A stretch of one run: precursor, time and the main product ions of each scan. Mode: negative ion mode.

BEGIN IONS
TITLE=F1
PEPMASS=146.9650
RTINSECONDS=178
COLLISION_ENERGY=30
61.987 100
END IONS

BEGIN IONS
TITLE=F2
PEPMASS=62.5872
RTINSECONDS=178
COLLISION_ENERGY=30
61.987 100
62.984 3
62.991 1
END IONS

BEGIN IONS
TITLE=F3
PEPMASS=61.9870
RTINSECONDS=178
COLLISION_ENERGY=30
61.987 100
END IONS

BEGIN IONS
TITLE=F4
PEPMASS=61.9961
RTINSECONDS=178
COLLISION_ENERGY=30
61.987 100
END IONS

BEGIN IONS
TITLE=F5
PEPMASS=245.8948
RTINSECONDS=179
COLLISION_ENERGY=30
61.987 100
199.901 38
245.895 39
END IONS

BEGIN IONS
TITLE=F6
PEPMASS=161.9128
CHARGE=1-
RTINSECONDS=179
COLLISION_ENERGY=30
115.920 100
161.913 30
END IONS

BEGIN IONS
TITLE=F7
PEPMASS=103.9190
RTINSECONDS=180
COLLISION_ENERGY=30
103.919 100
END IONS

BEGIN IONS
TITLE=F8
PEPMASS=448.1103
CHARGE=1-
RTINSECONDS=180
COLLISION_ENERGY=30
61.987 100
END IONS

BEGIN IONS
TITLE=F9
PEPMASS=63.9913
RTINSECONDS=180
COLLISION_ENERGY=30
63.991 100
END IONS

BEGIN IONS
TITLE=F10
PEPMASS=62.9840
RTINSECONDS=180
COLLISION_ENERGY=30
62.984 100
62.991 30
END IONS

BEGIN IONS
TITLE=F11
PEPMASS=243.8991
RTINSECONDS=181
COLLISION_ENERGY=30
61.987 100
197.906 46
243.899 38
END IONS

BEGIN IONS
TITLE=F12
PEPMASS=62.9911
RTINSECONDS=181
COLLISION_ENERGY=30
62.984 100
62.991 31
END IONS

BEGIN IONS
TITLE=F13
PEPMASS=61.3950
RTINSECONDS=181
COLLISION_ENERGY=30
61.395 100
61.580 24
61.850 27
61.854 87
END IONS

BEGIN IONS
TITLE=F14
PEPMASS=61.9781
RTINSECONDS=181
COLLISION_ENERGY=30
61.987 100
END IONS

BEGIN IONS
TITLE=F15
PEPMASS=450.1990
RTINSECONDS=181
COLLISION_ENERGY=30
61.987 100
63.991 11
END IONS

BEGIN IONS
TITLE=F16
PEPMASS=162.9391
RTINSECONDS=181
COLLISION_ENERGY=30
61.987 100
116.920 23
END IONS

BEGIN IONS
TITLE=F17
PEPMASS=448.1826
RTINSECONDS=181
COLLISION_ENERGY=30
61.987 100
END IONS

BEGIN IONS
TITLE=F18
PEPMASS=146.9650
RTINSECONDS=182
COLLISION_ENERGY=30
61.987 100
END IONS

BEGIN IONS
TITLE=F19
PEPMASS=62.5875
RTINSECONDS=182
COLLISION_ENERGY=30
61.987 100
62.984 3
62.991 1
END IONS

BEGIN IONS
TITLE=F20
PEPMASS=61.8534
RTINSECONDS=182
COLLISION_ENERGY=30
61.987 100
END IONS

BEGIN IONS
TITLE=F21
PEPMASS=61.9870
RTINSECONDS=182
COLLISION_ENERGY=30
61.987 100
END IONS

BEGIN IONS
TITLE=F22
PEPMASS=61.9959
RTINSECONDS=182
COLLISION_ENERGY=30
61.987 100
END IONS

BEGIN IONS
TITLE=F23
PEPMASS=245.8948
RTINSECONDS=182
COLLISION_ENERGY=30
61.987 100
199.901 43
245.895 50
END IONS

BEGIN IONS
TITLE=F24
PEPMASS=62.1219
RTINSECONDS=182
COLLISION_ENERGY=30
61.987 100
END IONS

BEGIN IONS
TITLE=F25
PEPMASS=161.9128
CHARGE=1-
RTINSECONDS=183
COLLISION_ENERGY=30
115.920 100
161.913 32
END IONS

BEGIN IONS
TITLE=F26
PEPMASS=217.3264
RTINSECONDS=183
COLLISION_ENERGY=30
62.914 14
85.029 26
116.927 21
124.890 74
188.894 100
207.160 19
END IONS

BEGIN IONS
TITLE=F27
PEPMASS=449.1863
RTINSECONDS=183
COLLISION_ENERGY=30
61.987 100
END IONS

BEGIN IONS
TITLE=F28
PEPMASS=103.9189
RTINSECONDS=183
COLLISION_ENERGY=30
103.919 100
103.939 1
END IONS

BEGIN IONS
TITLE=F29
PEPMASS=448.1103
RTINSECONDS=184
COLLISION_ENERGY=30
61.987 100
END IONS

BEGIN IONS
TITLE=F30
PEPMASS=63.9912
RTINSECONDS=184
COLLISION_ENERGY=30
63.991 100
END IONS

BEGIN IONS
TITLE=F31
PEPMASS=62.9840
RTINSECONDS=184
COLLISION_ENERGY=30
62.984 100
62.991 30
END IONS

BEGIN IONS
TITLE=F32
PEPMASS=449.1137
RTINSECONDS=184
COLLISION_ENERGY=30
61.987 100
END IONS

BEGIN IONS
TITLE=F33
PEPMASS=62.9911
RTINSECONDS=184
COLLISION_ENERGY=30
62.984 100
62.991 30
END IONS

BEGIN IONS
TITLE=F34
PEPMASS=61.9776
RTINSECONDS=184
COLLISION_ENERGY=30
61.987 100
END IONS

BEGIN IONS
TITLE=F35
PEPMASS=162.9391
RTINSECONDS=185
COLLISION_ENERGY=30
61.987 100
116.920 23
END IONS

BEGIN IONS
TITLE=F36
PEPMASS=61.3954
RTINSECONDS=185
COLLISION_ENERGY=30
61.393 100
61.397 78
61.580 47
61.853 97
END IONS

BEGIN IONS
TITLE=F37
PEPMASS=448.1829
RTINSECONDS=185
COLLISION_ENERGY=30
61.987 100
END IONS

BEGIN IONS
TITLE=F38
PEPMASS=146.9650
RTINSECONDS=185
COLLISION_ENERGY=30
61.987 100
END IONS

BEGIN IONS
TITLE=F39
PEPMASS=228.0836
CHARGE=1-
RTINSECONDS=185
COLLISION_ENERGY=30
61.987 100
END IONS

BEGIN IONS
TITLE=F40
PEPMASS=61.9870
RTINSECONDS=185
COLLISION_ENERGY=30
61.987 100
END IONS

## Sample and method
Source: Arabidopsis thaliana
Mass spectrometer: Thermo Q Exactive HF hybrid Orbitrap
This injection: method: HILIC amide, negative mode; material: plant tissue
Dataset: Arabidopsis Nit1 knockout metabolomics
